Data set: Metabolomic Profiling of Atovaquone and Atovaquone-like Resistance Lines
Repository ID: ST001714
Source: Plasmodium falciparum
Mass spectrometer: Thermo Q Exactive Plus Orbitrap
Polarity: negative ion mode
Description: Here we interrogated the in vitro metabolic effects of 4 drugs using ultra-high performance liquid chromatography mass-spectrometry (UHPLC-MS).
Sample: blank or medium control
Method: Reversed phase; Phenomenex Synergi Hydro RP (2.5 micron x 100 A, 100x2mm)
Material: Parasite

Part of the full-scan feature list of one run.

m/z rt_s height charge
170.052 930 5.0e4 -
189.113 930 4.9e4 -
290.197 931 3.0e5 -
401.339 931 2.3e5 -
299.150 931 1.9e5 1
359.171 931 1.9e5 1
254.140 931 1.3e5 1
341.245 931 1.2e5 -
270.171 931 1.1e5 -
315.193 931 7.7e4 -
150.092 931 7.5e4 -
313.213 931 6.8e4 -
331.216 931 6.7e4 -
352.159 931 1.5e5 -
318.246 931 7.9e4 -
517.422 931 7.5e4 -
598.396 934 1.1e5 1
570.256 934 9.8e4 1
526.302 934 6.4e4 1
402.342 934 5.8e4 -
397.168 935 3.6e5 1
540.281 935 2.4e5 1
554.370 935 2.2e5 1
285.255 935 1.3e5 -
514.266 935 1.1e5 1
453.213 935 1.0e5 1
396.171 935 9.2e4 1
370.169 935 8.2e4 -
521.161 935 7.2e4 -
261.134 935 6.5e4 -
596.380 935 5.0e4 -
360.130 935 3.6e5 1
471.223 935 3.2e5 1
387.166 935 2.3e5 1
429.086 935 2.1e5 1
602.265 935 2.1e5 -
542.297 935 1.4e5 1
379.137 935 1.1e5 -
468.224 935 6.2e4 1
483.224 935 5.3e4 1
415.197 935 4.9e4 -
655.297 936 2.1e5 1
323.131 936 1.8e5 1
395.111 936 1.2e5 1
515.144 936 6.4e4 1
322.134 936 4.9e4 -
399.166 937 9.0e4 1
485.239 938 1.0e5 1
512.286 938 9.6e4 1
315.064 938 5.9e4 -
285.182 938 8.5e4 1
467.229 938 7.5e4 1
339.302 940 1.2e5 -
415.318 940 9.9e4 1
500.250 940 7.2e4 1
345.240 940 6.6e4 -
355.297 940 5.0e4 -
260.187 941 2.4e5 1
272.187 941 1.3e5 1
497.396 941 5.9e4 1
499.255 942 6.7e4 1
385.307 943 2.1e5 1
383.292 943 9.0e4 1
391.274 943 5.1e4 1
270.208 944 2.1e5 1
375.278 944 1.8e5 1
291.148 944 6.5e4 1
300.218 946 9.6e4 1
359.171 946 1.3e5 1
299.150 946 1.1e5 1
413.339 946 6.4e4 1
275.169 947 8.3e4 -
415.282 948 2.3e5 1
390.286 948 1.2e5 1
254.213 948 8.8e4 1
386.255 948 8.0e4 1
360.276 948 6.7e4 1
513.427 948 5.2e4 1
402.286 948 1.4e5 1
321.228 948 8.2e4 1
360.239 948 6.0e4 1
403.282 948 6.0e4 1
346.224 948 5.4e4 -
374.255 949 2.3e5 1
358.224 949 6.5e4 1
459.260 949 5.6e4 1
427.391 949 4.9e4 1
317.092 949 2.6e5 -
404.266 949 1.2e5 -
423.198 949 1.0e5 1
535.242 949 8.2e4 1
269.137 949 7.0e4 1
523.286 950 1.4e5 1
326.202 950 1.4e5 -
417.181 950 8.8e4 1
258.139 950 5.9e4 1
517.269 950 5.3e4 1
259.136 951 2.3e5 1
323.109 952 1.5e5 -
264.131 952 1.5e5 -
372.239 952 7.2e4 1
399.095 952 6.5e4 1
369.240 952 5.0e4 1
265.127 953 3.2e5 1
301.213 953 1.0e5 -
389.302 953 9.9e4 1
420.297 953 9.1e4 1
355.140 953 8.5e4 1
339.266 954 5.2e4 1
299.234 956 1.5e5 1
432.260 956 6.3e4 1
311.195 956 6.2e4 1
256.228 957 2.7e5 1
417.334 958 9.4e4 1
445.365 959 1.0e5 1
456.297 959 7.5e4 1
393.289 960 3.5e5 1
339.145 960 3.1e5 1
446.349 962 1.2e5 1
403.318 962 8.1e4 -
501.428 962 7.2e4 -
345.276 963 3.2e5 1
285.255 963 3.1e5 1
401.339 963 2.4e5 1
296.185 963 5.8e4 1
331.261 963 5.3e4 -
644.559 963 5.1e4 1
392.264 963 1.3e5 1
255.085 963 9.7e4 1
531.402 963 9.1e4 1
266.213 963 8.3e4 1
391.267 963 5.8e4 -
512.407 964 5.3e4 1
406.281 965 2.6e5 1
282.148 966 9.2e4 1
375.279 966 6.9e4 1
274.203 968 1.9e5 1
361.106 968 6.1e4 1
300.182 968 6.0e4 1
315.229 968 5.4e4 1
308.235 969 5.7e4 1
419.277 970 7.3e4 1
287.198 970 2.8e5 1
387.287 970 1.5e5 1
270.244 970 1.4e5 1
268.192 970 5.5e4 1
263.153 972 9.3e4 1
273.182 973 5.9e4 -
259.166 975 3.1e5 1
282.171 975 6.8e4 1
295.143 975 6.1e4 -
290.197 976 9.9e4 1
376.271 976 5.3e4 -
339.145 976 2.8e5 1
254.140 978 1.8e5 1
472.303 979 1.2e5 1
570.449 979 8.5e4 1
459.308 979 6.4e4 1
427.282 979 6.3e4 1
317.157 980 3.1e5 1
447.248 980 1.3e5 1
429.297 980 1.3e5 1
440.313 980 1.1e5 1
370.119 980 1.1e5 -
376.136 980 9.0e4 -
280.117 980 6.9e4 1
443.313 980 6.7e4 1
274.147 980 6.5e4 -
308.117 980 5.9e4 -
394.221 980 5.3e4 1
425.266 980 3.7e5 1
372.239 980 1.9e5 1
441.297 980 1.7e5 1
371.255 980 8.3e4 1
455.277 981 5.0e4 1
455.313 982 8.5e4 1
479.313 982 7.4e4 1
302.161 982 6.1e4 1
425.302 982 5.9e4 1
253.156 982 5.2e4 -
309.182 982 4.9e4 -
457.292 983 8.8e4 1
275.187 983 5.3e4 1
324.254 984 2.8e5 1
513.391 984 5.2e4 1
302.197 985 2.6e5 1
272.187 985 1.6e5 1
311.242 985 1.6e5 1
278.176 985 1.4e5 -
271.155 985 5.8e4 1
528.438 985 5.6e4 1
280.132 985 5.0e4 -
545.417 986 7.1e4 1
417.156 989 4.9e4 1
260.187 990 1.5e5 1
341.161 991 9.4e4 1
277.132 991 6.3e4 1
301.177 991 5.6e4 -
401.266 991 4.9e4 1
250.181 992 1.1e5 1
